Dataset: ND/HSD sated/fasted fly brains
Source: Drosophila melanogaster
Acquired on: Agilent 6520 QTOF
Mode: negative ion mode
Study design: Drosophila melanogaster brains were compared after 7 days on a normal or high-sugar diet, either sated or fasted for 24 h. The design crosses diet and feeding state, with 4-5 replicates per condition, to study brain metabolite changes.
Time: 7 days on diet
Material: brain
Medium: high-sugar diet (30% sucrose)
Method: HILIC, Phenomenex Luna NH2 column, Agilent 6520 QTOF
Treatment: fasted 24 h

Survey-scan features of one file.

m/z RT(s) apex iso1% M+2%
210.926 1153 1.5e3 - -
558.947 1153 8.2e2 - -
156.034 1153 8.0e2 - -
254.911 1153 7.1e2 - -
535.815 1153 7.1e2 - -
577.825 1153 7.0e2 - -
440.881 1154 1.8e3 - -
115.007 1154 1.6e3 - -
248.979 1154 1.3e3 - -
517.856 1154 8.6e2 - -
174.163 1154 7.7e2 - -
208.940 1155 1.7e3 - -
272.885 1155 1.3e3 - -
166.028 1155 1.2e3 - -
628.057 1155 1.1e3 - -
294.894 1155 9.7e2 - -
114.933 1155 7.6e2 - -
311.910 1155 7.0e2 - -
656.796 1155 6.9e2 - -
122.971 1155 6.4e2 - -
112.940 1156 1.3e3 - -
500.848 1156 7.4e2 - -
352.864 1157 1.9e3 - -
293.895 1157 1.6e3 - -
330.900 1157 1.4e3 - -
380.907 1157 8.1e2 - -
338.897 1158 2.0e3 - -
412.826 1158 1.7e3 36 -
456.838 1158 1.6e3 - -
274.887 1158 1.4e3 - -
255.235 1158 1.2e3 - -
983.999 1158 1.1e3 - -
173.109 1158 9.6e2 - -
334.868 1158 9.3e2 - -
156.030 1158 8.6e2 - -
409.194 1158 7.7e2 - -
372.865 1158 6.8e2 - -
314.892 1158 6.6e2 - -
563.074 1158 6.3e2 - -
426.882 1159 1.7e3 - -
414.877 1159 1.5e3 - -
294.890 1159 1.5e3 - -
578.817 1159 1.4e3 - -
312.908 1159 1.2e3 - -
579.814 1159 1.0e3 55 -
254.907 1159 9.3e2 - -
260.920 1159 8.4e2 - -
318.887 1159 8.3e2 - -
94.982 1159 6.8e2 - -
388.967 1159 6.8e2 - -
490.802 1159 6.6e2 - -
518.849 1160 1.4e3 - -
1034.989 1160 7.3e2 - -
536.806 1160 7.1e2 - -
88.991 1160 6.9e2 - -
395.869 1161 1.7e3 - -
365.931 1161 1.0e3 - -
290.950 1161 8.5e2 - -
143.112 1161 7.2e2 - -
283.264 1161 6.8e2 - -
354.856 1161 6.5e2 - -
257.926 1162 1.5e3 - -
248.977 1162 1.2e3 - -
289.950 1162 1.1e3 - -
287.953 1163 1.6e3 - -
329.032 1163 1.6e3 - -
440.872 1163 1.5e3 - -
587.028 1163 1.3e3 - -
270.939 1163 1.2e3 - -
348.913 1163 9.2e2 - -
364.888 1163 9.0e2 - -
186.978 1163 8.5e2 - -
519.852 1163 7.2e2 - -
415.875 1163 6.6e2 - -
456.831 1164 1.8e3 - -
270.883 1164 1.3e3 - -
473.846 1164 1.2e3 - -
340.930 1164 9.6e2 - -
171.068 1164 8.9e2 - -
535.807 1164 8.3e2 - -
98.954 1164 8.2e2 - -
439.875 1164 7.5e2 - -
534.811 1165 2.1e3 - -
234.922 1165 1.9e3 - -
214.914 1165 1.2e3 - -
430.838 1165 1.0e3 - -
638.784 1165 7.0e2 - -
412.307 1166 1.7e3 28 -
138.940 1166 1.2e3 - -
254.903 1166 9.0e2 - -
552.818 1166 7.4e2 - -
603.001 1166 7.3e2 - -
134.971 1166 7.2e2 - -
282.020 1166 6.4e2 - -
306.076 1167 1.8e3 - -
293.890 1167 1.2e3 - -
176.932 1167 1.1e3 - -
150.938 1167 9.9e2 - -
309.103 1167 6.9e2 - -
517.850 1167 6.6e2 - -
784.149 1169 1.9e3 36 -
380.902 1169 6.8e2 - -
259.922 1170 9.5e2 - -
595.003 1171 2.1e3 - -
210.914 1171 1.9e3 - -
383.058 1171 1.7e3 - -
675.972 1171 1.3e3 - -
606.066 1171 1.2e3 - -
639.950 1171 1.2e3 44 -
735.938 1171 6.8e2 - -
528.005 1172 1.1e3 30 -
519.021 1172 9.1e2 - -
212.909 1172 9.1e2 - -
587.972 1172 8.9e2 - -
176.981 1172 8.3e2 - -
520.019 1172 7.3e2 - -
521.955 1172 6.8e2 - -
731.083 1172 6.5e2 - -
505.981 1172 6.4e2 - -
450.027 1173 1.4e3 - -
210.998 1173 1.3e3 - -
428.009 1173 1.3e3 - -
399.028 1173 1.2e3 - -
715.099 1173 9.6e2 - -
114.929 1173 9.6e2 - -
363.073 1173 7.5e2 - -
509.993 1173 6.4e2 - -
390.866 1174 1.4e3 - -
638.144 1174 1.1e3 - -
408.880 1174 7.6e2 - -
481.988 1175 1.7e3 - -
1030.013 1175 1.3e3 - -
120.038 1175 8.1e2 - -
248.972 1176 1.5e3 - -
157.123 1176 1.5e3 - -
512.080 1176 1.4e3 - -
306.073 1176 9.0e2 - -
383.159 1176 7.2e2 - -
171.136 1176 6.8e2 - -
481.034 1176 6.5e2 - -
278.918 1177 1.2e3 - -
353.029 1180 1.3e3 - -
374.845 1180 7.9e2 - -
175.950 1181 1.5e3 - -
198.916 1181 1.3e3 - -
369.001 1181 9.9e2 - -
300.951 1181 9.6e2 - -
270.881 1181 6.9e2 - -
143.011 1181 6.9e2 - -
365.165 1181 6.3e2 - -
202.975 1182 1.6e3 - -
358.886 1182 8.9e2 - -
354.860 1183 6.3e2 - -
983.994 1185 9.0e2 - -
396.851 1186 7.0e2 - -
276.894 1187 1.4e3 - -
356.856 1188 1.2e3 - -
214.939 1188 1.2e3 - -
358.883 1188 9.4e2 - -
256.896 1189 1.7e3 - -
291.029 1189 1.1e3 - -
280.910 1189 9.3e2 - -
216.999 1189 6.4e2 - -
305.044 1190 7.2e2 - -
96.970 1191 1.6e3 - -
355.125 1191 7.6e2 - -
316.871 1191 7.5e2 - -
158.931 1191 6.4e2 - -
435.812 1194 8.2e2 - -
454.823 1194 7.3e2 - -
512.787 1195 9.5e2 - -
340.881 1195 8.9e2 - -
212.905 1195 8.0e2 - -
572.760 1195 6.7e2 - -
394.844 1196 1.5e3 - -
260.909 1196 1.1e3 - -
305.048 1196 6.9e2 - -
412.827 1196 6.8e2 - -
196.929 1197 1.5e3 - -
278.920 1197 1.2e3 - -
274.897 1197 1.1e3 - -
315.879 1197 6.7e2 - -
546.822 1197 6.5e2 - -
450.832 1198 1.9e3 29 -
416.863 1198 1.8e3 33 28
408.877 1198 1.7e3 - -
174.043 1198 1.4e3 - -
255.234 1198 1.2e3 - -
436.816 1198 1.1e3 - -
295.880 1198 1.1e3 - -
316.877 1198 1.1e3 - -
373.855 1198 9.8e2 - -
452.822 1198 9.8e2 - -
554.807 1198 9.7e2 - -
478.827 1198 9.7e2 - -
339.888 1198 7.8e2 - -
536.796 1198 7.3e2 - -
580.804 1198 7.1e2 54 -
432.823 1199 1.8e3 36 -
392.857 1199 1.7e3 - -
